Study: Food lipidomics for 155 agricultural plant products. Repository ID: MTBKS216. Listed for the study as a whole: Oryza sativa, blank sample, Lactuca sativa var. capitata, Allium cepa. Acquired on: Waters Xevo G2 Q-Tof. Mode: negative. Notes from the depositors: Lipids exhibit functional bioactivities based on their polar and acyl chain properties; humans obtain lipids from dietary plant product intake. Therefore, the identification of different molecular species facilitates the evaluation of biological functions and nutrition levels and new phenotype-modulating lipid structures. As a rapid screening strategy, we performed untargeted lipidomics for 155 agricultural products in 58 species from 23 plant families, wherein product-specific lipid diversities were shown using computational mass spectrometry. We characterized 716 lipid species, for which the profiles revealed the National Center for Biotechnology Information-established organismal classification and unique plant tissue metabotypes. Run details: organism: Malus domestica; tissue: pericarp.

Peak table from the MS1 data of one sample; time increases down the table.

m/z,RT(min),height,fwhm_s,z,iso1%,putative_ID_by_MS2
735.553,4.50,8.0e2,3,-,-,
770.543,4.53,4.4e3,5,1,37,
867.535,4.53,1.7e3,5,-,-,
753.554,4.54,1.1e4,4,1,44,
814.560,4.54,3.2e3,10,-,-,
707.552,4.54,2.8e3,5,1,24,
487.382,4.54,2.6e3,6,1,27,
744.526,4.54,1.7e3,4,-,-,
745.528,4.54,1.7e3,5,-,-,
339.328,4.55,4.2e4,5,1,24,
814.567,4.57,3.0e3,10,1,39,
742.539,4.62,1.2e4,5,1,48,
695.470,4.62,7.2e2,5,-,-,
830.592,4.66,8.2e3,9,1,59,PC 36:2; C44H84NO8P [M+HCOO]-
820.565,4.66,6.5e2,7,-,-,
821.569,4.67,8.6e2,10,-,-,
367.359,4.68,6.9e3,4,1,20,
847.574,4.68,9.7e2,7,-,-,
802.547,4.68,6.5e2,7,-,-,
581.526,4.69,2.6e3,4,1,47,
559.478,4.71,1.6e3,3,-,-,
847.592,4.71,8.9e2,13,1,62,
339.328,4.72,3.5e4,4,1,24,
820.552,4.72,1.3e3,7,-,-,
729.558,4.72,1.2e3,6,1,63,
719.523,4.72,8.1e2,4,1,55,
133.014,4.77,1.2e3,8,-,-,
828.580,4.79,1.0e3,9,-,-,
353.342,4.79,3.2e3,3,1,25,
439.419,4.79,9.5e2,3,-,-,
501.395,4.79,6.7e2,1,1,25,
832.609,4.80,1.0e3,1,-,-,
860.647,4.81,7.6e3,4,1,51,C47H90NO12-
877.639,4.81,3.4e3,5,-,-,
974.632,4.81,1.8e3,5,-,-,
814.640,4.82,3.7e3,4,1,53,
974.622,4.82,1.6e3,5,-,-,
850.620,4.83,3.5e3,4,1,59,
878.643,4.83,2.0e3,4,1,40,
772.560,4.83,2.6e3,5,-,-,
